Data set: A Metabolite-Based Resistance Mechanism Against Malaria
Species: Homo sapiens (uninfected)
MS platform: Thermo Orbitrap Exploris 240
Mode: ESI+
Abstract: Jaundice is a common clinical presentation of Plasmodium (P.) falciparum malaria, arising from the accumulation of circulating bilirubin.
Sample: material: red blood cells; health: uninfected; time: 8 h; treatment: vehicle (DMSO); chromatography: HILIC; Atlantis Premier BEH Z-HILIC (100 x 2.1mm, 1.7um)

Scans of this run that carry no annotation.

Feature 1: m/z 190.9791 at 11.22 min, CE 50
    Mz 82.666 Int 81
    Mz 79.386 Int 97
    Mz 70.017 Int 100
    Mz 65.218 Int 97
    Mz 62.455 Int 94
    Mz 56.259 Int 86

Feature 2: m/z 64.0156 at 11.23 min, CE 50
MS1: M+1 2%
    Mz 45.497 Int 94
    Mz 42.286 Int 79
    Mz 40.667 Int 100

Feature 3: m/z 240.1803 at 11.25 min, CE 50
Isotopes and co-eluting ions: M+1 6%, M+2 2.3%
    Mz 105.253 Int 93
    Mz 104.008 Int 87
    Mz 100.686 Int 90
    Mz 60.986 Int 100

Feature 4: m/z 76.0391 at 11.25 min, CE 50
    Mz 76.040 Int 100
    Mz 63.831 Int 71
    Mz 46.127 Int 65
    Mz 43.612 Int 63

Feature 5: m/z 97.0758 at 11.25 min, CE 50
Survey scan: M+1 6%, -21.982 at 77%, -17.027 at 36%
    Mz 97.076 Int 100
    Mz 40.247 Int 8

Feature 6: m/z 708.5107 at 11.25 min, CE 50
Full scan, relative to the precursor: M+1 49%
    Mz 551.329 Int 100
    Mz 495.267 Int 76
    Mz 439.205 Int 57
    Mz 383.143 Int 55
    Mz 327.076 Int 61
    Mz 128.853 Int 30
    Mz 119.854 Int 29

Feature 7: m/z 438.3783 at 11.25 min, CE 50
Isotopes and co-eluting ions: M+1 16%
    Mz 256.554 Int 100
    Mz 199.993 Int 76
    Mz 102.958 Int 82
    Mz 92.220 Int 81
    Mz 85.523 Int 80
    Mz 64.828 Int 77

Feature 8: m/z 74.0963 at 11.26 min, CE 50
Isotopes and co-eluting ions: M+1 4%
    Mz 74.096 Int 100
    Mz 46.065 Int 11

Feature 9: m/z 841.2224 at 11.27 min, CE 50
    Mz 829.845 Int 60
    Mz 323.232 Int 47
    Mz 276.806 Int 46
    Mz 227.095 Int 48
    Mz 110.071 Int 100

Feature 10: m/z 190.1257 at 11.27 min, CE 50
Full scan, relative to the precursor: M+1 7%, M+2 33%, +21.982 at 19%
    Mz 190.127 Int 100
    Mz 124.293 Int 84
    Mz 111.169 Int 85
    Mz 58.041 Int 67
    Mz 52.843 Int 67
    Mz 45.357 Int 74

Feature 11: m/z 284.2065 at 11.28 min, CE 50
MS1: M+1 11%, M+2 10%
    Mz 163.463 Int 95
    Mz 64.865 Int 100

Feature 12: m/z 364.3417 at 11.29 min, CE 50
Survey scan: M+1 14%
    Mz 261.283 Int 72
    Mz 201.518 Int 100
    Mz 69.628 Int 70

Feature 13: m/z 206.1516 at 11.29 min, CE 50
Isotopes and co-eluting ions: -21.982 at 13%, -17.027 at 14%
    Mz 206.151 Int 83
    Mz 204.291 Int 72
    Mz 122.268 Int 52
    Mz 84.081 Int 100
    Mz 79.739 Int 52
    Mz 65.303 Int 51
    Mz 53.236 Int 52

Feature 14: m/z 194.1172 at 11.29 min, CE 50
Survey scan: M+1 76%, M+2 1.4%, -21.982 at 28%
    Mz 194.117 Int 73
    Mz 182.207 Int 7
    Mz 135.044 Int 100
    Mz 107.049 Int 26
    Mz 58.065 Int 29

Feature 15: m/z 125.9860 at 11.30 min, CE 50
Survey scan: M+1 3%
    Mz 108.045 Int 100
    Mz 80.049 Int 35
    Mz 65.473 Int 31
    Mz 40.887 Int 33

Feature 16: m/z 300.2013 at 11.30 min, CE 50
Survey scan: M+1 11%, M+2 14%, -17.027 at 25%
    Mz 270.098 Int 100
    Mz 223.331 Int 89
    Mz 108.285 Int 86
    Mz 101.348 Int 93
    Mz 69.021 Int 91
    Mz 65.819 Int 88
    Mz 57.374 Int 82

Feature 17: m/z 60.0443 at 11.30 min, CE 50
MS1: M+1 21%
    Mz 60.044 Int 100
    Mz 43.018 Int 34
    Mz 42.034 Int 2

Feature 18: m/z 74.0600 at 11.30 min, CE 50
    Mz 46.065 Int 100

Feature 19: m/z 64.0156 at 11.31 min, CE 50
    Mz 61.830 Int 95
    Mz 42.383 Int 100

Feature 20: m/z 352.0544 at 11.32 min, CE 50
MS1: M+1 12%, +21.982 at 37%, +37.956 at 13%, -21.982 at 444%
    Mz 223.013 Int 100
    Mz 167.808 Int 70
    Mz 141.103 Int 76
    Mz 75.995 Int 70

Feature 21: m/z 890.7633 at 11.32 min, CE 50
    Mz 723.674 Int 100
    Mz 575.715 Int 85

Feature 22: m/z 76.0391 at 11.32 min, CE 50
    Mz 76.040 Int 100
    Mz 62.034 Int 73
    Mz 48.836 Int 70
    Mz 44.803 Int 69

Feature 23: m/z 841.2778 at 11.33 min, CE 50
    Mz 112.732 Int 31
    Mz 110.071 Int 100

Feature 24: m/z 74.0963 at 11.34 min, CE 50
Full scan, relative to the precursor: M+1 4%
    Mz 74.096 Int 100
    Mz 46.065 Int 10

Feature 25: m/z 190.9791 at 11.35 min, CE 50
    Mz 132.775 Int 93
    Mz 125.807 Int 98
    Mz 103.597 Int 89
    Mz 60.977 Int 100
    Mz 59.752 Int 87

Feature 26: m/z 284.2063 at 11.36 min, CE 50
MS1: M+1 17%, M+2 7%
    Mz 276.637 Int 98
    Mz 219.152 Int 81
    Mz 159.112 Int 85
    Mz 154.714 Int 100
    Mz 137.573 Int 85
    Mz 111.097 Int 98
    Mz 65.636 Int 90
    Mz 56.690 Int 85

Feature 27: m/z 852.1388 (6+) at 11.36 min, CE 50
    Mz 4451.781 Int 77
    Mz 4237.787 Int 71
    Mz 4178.050 Int 92
    Mz 3976.883 Int 78
    Mz 2292.371 Int 67
    Mz 2268.979 Int 72
    Mz 1889.265 Int 73
    Mz 1592.968 Int 100
    Mz 1439.172 Int 67
    Mz 877.362 Int 73
    Mz 753.660 Int 72
    Mz 752.797 Int 67
    Mz 573.673 Int 68
    Mz 386.501 Int 72

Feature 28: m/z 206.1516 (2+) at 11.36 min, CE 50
    Mz 294.735 Int 12
    Mz 233.865 Int 10
    Mz 206.152 Int 100
    Mz 184.156 Int 13
    Mz 138.283 Int 10
    Mz 136.134 Int 11
    Mz 100.394 Int 9
    Mz 94.250 Int 10
    Mz 84.081 Int 50
    Mz 73.618 Int 10
    Mz 70.065 Int 22
    Mz 68.164 Int 11
    Mz 58.065 Int 52
    Mz 52.938 Int 10

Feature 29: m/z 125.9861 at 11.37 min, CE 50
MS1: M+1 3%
    Mz 108.044 Int 100
    Mz 84.960 Int 21
    Mz 80.100 Int 22

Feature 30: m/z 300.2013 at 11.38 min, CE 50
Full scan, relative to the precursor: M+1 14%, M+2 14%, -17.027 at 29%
    Mz 252.622 Int 84
    Mz 185.073 Int 92
    Mz 175.442 Int 80
    Mz 110.297 Int 100
    Mz 90.474 Int 87
    Mz 63.812 Int 83

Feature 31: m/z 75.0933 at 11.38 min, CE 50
    Mz 61.957 Int 38
    Mz 59.608 Int 37
    Mz 57.794 Int 40
    Mz 47.068 Int 100
    Mz 46.065 Int 72

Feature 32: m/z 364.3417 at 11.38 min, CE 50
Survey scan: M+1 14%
    Mz 169.043 Int 87
    Mz 157.615 Int 100
    Mz 130.036 Int 90
    Mz 89.616 Int 88
    Mz 80.254 Int 92
    Mz 75.285 Int 97
    Mz 59.615 Int 94
    Mz 56.565 Int 93

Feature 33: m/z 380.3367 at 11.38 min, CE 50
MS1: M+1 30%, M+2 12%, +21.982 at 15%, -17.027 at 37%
    Mz 336.319 Int 92
    Mz 304.196 Int 100
    Mz 241.961 Int 93
    Mz 84.874 Int 99

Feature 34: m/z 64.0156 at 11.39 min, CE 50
    Mz 62.066 Int 90
    Mz 57.375 Int 97
    Mz 57.030 Int 91
    Mz 55.982 Int 84
    Mz 52.373 Int 76
    Mz 52.158 Int 100
    Mz 49.251 Int 82
    Mz 47.460 Int 80
    Mz 47.190 Int 83
    Mz 46.540 Int 83
    Mz 43.109 Int 85
    Mz 42.448 Int 78
    Mz 42.056 Int 81
    Mz 40.630 Int 84

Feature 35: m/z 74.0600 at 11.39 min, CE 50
    Mz 74.060 Int 6
    Mz 46.065 Int 100

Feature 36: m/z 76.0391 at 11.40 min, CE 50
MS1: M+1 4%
    Mz 76.039 Int 100
    Mz 50.742 Int 82
    Mz 41.340 Int 83
    Mz 40.301 Int 70

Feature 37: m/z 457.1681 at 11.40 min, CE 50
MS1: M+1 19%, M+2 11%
    Mz 310.115 Int 62
    Mz 267.038 Int 34
    Mz 192.059 Int 38
    Mz 132.176 Int 40
    Mz 127.033 Int 100
    Mz 107.143 Int 50
    Mz 78.973 Int 33
    Mz 58.065 Int 52

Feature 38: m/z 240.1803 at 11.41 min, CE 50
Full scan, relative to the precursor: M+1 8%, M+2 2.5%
    Mz 100.329 Int 100
    Mz 82.128 Int 91
    Mz 73.634 Int 100

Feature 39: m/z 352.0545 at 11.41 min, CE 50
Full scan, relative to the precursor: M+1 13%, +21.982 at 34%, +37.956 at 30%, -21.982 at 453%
    Mz 102.971 Int 92
    Mz 83.783 Int 100
    Mz 73.635 Int 87
    Mz 50.833 Int 93

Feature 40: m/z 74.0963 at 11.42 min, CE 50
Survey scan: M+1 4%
    Mz 74.096 Int 100
    Mz 46.065 Int 11

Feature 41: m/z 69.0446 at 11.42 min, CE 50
    Mz 69.045 Int 100
    Mz 47.066 Int 8
    Mz 41.708 Int 8

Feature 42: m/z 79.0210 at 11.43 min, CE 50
    Mz 79.021 Int 100
    Mz 63.998 Int 35

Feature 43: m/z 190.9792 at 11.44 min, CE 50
    Mz 175.516 Int 100
    Mz 160.947 Int 96
    Mz 83.172 Int 91
    Mz 80.575 Int 90
    Mz 77.978 Int 88
    Mz 77.097 Int 81
    Mz 51.609 Int 96

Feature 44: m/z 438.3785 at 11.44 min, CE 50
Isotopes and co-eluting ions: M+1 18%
    Mz 153.072 Int 83
    Mz 104.939 Int 79
    Mz 102.926 Int 78
    Mz 89.059 Int 100
    Mz 53.961 Int 79

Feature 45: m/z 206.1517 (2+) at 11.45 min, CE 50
    Mz 241.155 Int 9
    Mz 206.152 Int 100
    Mz 184.157 Int 4
    Mz 183.149 Int 4
    Mz 161.629 Int 2
    Mz 143.155 Int 2
    Mz 138.092 Int 4
    Mz 128.106 Int 2
    Mz 84.081 Int 32
    Mz 70.065 Int 15
    Mz 60.081 Int 8
    Mz 59.073 Int 3
    Mz 58.065 Int 28
    Mz 56.050 Int 2

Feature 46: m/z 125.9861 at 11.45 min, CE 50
    Mz 108.044 Int 100
    Mz 76.701 Int 18
    Mz 54.137 Int 18
    Mz 51.295 Int 19
    Mz 43.756 Int 18
    Mz 42.635 Int 19

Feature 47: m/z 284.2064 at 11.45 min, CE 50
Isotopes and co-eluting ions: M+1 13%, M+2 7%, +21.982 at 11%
    Mz 89.060 Int 85
    Mz 72.770 Int 86
    Mz 64.517 Int 100
    Mz 50.593 Int 93

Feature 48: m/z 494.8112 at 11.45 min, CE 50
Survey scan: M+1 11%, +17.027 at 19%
    Mz 123.588 Int 84
    Mz 116.518 Int 93
    Mz 94.831 Int 100

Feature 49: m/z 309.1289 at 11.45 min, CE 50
    Mz 254.175 Int 49
    Mz 138.055 Int 57
    Mz 126.055 Int 43
    Mz 84.045 Int 58
    Mz 76.022 Int 79
    Mz 64.916 Int 49
    Mz 59.049 Int 100

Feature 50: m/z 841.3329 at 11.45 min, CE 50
    Mz 585.574 Int 100

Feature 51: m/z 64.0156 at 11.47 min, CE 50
    Mz 45.260 Int 86
    Mz 41.142 Int 100
    Mz 40.395 Int 90

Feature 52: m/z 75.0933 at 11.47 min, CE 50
    Mz 71.233 Int 36
    Mz 65.665 Int 37
    Mz 63.794 Int 33
    Mz 58.867 Int 45
    Mz 47.068 Int 92
    Mz 46.065 Int 100
    Mz 41.390 Int 44

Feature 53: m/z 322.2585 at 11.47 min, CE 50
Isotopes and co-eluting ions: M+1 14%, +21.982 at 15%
    Mz 162.175 Int 82
    Mz 95.952 Int 90
    Mz 95.049 Int 100
    Mz 75.895 Int 93

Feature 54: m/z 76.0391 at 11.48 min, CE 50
    Mz 76.039 Int 100
    Mz 61.208 Int 84
    Mz 45.390 Int 95
    Mz 44.870 Int 87
    Mz 40.376 Int 95

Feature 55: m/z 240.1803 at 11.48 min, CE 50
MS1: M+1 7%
    Mz 177.958 Int 93
    Mz 89.059 Int 100
    Mz 60.055 Int 95
    Mz 53.059 Int 100

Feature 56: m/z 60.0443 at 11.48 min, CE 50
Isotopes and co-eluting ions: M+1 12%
    Mz 60.044 Int 100
    Mz 43.018 Int 37
    Mz 42.034 Int 2

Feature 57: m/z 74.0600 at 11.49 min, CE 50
    Mz 74.060 Int 7
    Mz 46.065 Int 100

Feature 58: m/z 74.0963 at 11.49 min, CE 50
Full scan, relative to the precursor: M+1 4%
    Mz 74.096 Int 100
    Mz 46.065 Int 11

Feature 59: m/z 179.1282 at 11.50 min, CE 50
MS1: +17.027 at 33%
    Mz 114.551 Int 84
    Mz 98.133 Int 98
    Mz 84.081 Int 83
    Mz 56.278 Int 100
    Mz 56.225 Int 80
    Mz 46.186 Int 78

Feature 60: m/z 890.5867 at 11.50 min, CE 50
    Mz 619.793 Int 38
    Mz 157.023 Int 42
    Mz 129.102 Int 64
    Mz 110.071 Int 100

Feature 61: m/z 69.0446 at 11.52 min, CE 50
    Mz 69.045 Int 100
    Mz 42.814 Int 10
    Mz 41.330 Int 11

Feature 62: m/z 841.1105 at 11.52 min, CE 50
    Mz 248.305 Int 26
    Mz 118.835 Int 25
    Mz 110.072 Int 100

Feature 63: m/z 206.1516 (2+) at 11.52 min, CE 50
    Mz 284.197 Int 2
    Mz 241.155 Int 10
    Mz 206.152 Int 100
    Mz 195.150 Int 2
    Mz 184.157 Int 4
    Mz 183.149 Int 2
    Mz 161.629 Int 2
    Mz 138.091 Int 3
    Mz 128.107 Int 3
    Mz 84.081 Int 33
    Mz 70.065 Int 18
    Mz 60.081 Int 8
    Mz 59.073 Int 2
    Mz 58.065 Int 28

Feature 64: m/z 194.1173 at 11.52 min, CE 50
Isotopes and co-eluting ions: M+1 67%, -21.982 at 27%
    Mz 194.118 Int 52
    Mz 165.983 Int 7
    Mz 135.044 Int 100
    Mz 107.049 Int 23
    Mz 58.065 Int 28

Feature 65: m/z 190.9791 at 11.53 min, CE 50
    Mz 119.547 Int 83
    Mz 106.148 Int 88
    Mz 83.452 Int 92
    Mz 74.829 Int 100
    Mz 53.069 Int 81
    Mz 45.553 Int 80

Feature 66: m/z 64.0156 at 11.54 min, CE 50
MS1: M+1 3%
    Mz 44.132 Int 100
    Mz 43.264 Int 96
    Mz 42.509 Int 91

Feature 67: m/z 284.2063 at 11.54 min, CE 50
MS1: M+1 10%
    Mz 106.787 Int 82
    Mz 95.052 Int 94
    Mz 74.385 Int 74
    Mz 55.187 Int 83
    Mz 51.009 Int 100

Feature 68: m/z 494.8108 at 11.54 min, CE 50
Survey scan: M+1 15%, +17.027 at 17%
    Mz 318.787 Int 100
    Mz 112.564 Int 76

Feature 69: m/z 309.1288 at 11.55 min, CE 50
    Mz 276.456 Int 74
    Mz 174.917 Int 68
    Mz 111.809 Int 71
    Mz 101.693 Int 72
    Mz 92.616 Int 78
    Mz 84.045 Int 85
    Mz 67.651 Int 65
    Mz 59.049 Int 100

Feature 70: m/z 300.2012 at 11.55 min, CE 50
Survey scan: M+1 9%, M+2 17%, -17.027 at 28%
    Mz 205.023 Int 67
    Mz 97.094 Int 64
    Mz 89.060 Int 100
    Mz 60.014 Int 68

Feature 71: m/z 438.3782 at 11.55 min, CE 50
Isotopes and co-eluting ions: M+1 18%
    Mz 333.493 Int 100
    Mz 152.512 Int 80
    Mz 149.328 Int 89
    Mz 131.856 Int 96
    Mz 128.815 Int 93
    Mz 125.806 Int 82
    Mz 97.023 Int 98
    Mz 77.245 Int 91
    Mz 55.092 Int 80
    Mz 51.645 Int 90
    Mz 50.213 Int 86

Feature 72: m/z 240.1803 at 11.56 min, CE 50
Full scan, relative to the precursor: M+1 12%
    Mz 111.568 Int 75
    Mz 102.353 Int 100
    Mz 61.897 Int 79
    Mz 58.065 Int 87
    Mz 55.440 Int 96

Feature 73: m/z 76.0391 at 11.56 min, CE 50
    Mz 76.039 Int 100
    Mz 54.392 Int 62
    Mz 52.858 Int 70
    Mz 48.125 Int 55
    Mz 44.279 Int 62

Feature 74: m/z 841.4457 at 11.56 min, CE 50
    Mz 775.725 Int 31
    Mz 237.566 Int 27
    Mz 199.668 Int 26
    Mz 120.081 Int 38
    Mz 110.072 Int 100

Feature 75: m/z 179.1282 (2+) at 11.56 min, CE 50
    Mz 229.156 Int 41
    Mz 228.171 Int 48
    Mz 193.302 Int 33
    Mz 152.071 Int 34
    Mz 84.081 Int 100
    Mz 80.625 Int 30
    Mz 70.065 Int 46
    Mz 58.065 Int 35
    Mz 53.022 Int 29

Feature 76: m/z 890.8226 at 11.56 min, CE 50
    Mz 795.929 Int 100
    Mz 433.240 Int 100

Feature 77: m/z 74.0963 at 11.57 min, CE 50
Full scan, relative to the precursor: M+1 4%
    Mz 74.096 Int 100
    Mz 46.065 Int 11

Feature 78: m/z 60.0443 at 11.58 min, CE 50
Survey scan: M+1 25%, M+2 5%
    Mz 60.044 Int 100
    Mz 43.018 Int 34
    Mz 42.034 Int 1

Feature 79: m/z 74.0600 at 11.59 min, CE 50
    Mz 74.060 Int 5
    Mz 46.065 Int 100

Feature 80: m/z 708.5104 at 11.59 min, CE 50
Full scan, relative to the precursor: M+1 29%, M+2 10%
    Mz 666.444 Int 38
    Mz 551.330 Int 69
    Mz 495.266 Int 100
    Mz 439.201 Int 48
    Mz 327.077 Int 95
    Mz 144.889 Int 37

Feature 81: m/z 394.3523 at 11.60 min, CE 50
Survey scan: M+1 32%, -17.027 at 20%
    Mz 389.210 Int 83
    Mz 323.256 Int 100
    Mz 160.086 Int 83
    Mz 145.861 Int 67

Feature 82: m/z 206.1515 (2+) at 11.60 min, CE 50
    Mz 241.155 Int 10
    Mz 206.152 Int 100
    Mz 195.149 Int 1
    Mz 184.157 Int 5
    Mz 183.149 Int 3
    Mz 138.092 Int 4
    Mz 130.086 Int 2
    Mz 128.107 Int 3
    Mz 98.096 Int 1
    Mz 84.081 Int 31
    Mz 70.065 Int 16
    Mz 60.081 Int 8
    Mz 59.073 Int 2
    Mz 58.065 Int 29

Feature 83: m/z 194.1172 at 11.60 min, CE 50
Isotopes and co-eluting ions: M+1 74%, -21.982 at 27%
    Mz 194.117 Int 47
    Mz 135.044 Int 100
    Mz 107.049 Int 19
    Mz 58.065 Int 35

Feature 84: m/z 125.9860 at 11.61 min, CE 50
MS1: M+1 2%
    Mz 108.044 Int 100
    Mz 84.960 Int 45
    Mz 43.068 Int 26

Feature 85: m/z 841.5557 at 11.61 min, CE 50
    Mz 120.082 Int 32
    Mz 110.072 Int 100
    Mz 94.548 Int 30

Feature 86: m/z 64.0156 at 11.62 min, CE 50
    Mz 61.851 Int 83
    Mz 59.742 Int 100
    Mz 59.476 Int 91
    Mz 58.245 Int 74
    Mz 58.024 Int 75
    Mz 56.063 Int 73
    Mz 56.035 Int 75
    Mz 55.011 Int 76
    Mz 51.639 Int 73
    Mz 49.967 Int 91
    Mz 48.896 Int 81
    Mz 48.469 Int 86
    Mz 43.980 Int 83
    Mz 41.491 Int 79

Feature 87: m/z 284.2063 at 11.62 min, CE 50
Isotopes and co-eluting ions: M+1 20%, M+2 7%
    Mz 108.217 Int 100
    Mz 79.371 Int 89
    Mz 64.537 Int 90

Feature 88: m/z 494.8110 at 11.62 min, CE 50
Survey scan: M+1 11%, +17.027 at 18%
    Mz 324.341 Int 100
    Mz 104.569 Int 93
    Mz 61.966 Int 100
    Mz 59.345 Int 97
    Mz 58.431 Int 91

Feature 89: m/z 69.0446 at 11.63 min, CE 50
    Mz 69.045 Int 100
    Mz 56.360 Int 12
    Mz 53.597 Int 11
    Mz 47.821 Int 13

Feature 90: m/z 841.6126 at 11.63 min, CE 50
    Mz 191.366 Int 23
    Mz 185.477 Int 23
    Mz 142.862 Int 26
    Mz 120.081 Int 25
    Mz 110.072 Int 100

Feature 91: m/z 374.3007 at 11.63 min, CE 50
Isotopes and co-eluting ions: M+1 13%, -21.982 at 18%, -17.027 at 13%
    Mz 268.419 Int 100
    Mz 212.063 Int 76
    Mz 201.421 Int 87
    Mz 103.213 Int 85
    Mz 98.816 Int 90
    Mz 79.789 Int 92
    Mz 73.186 Int 93
    Mz 71.151 Int 82
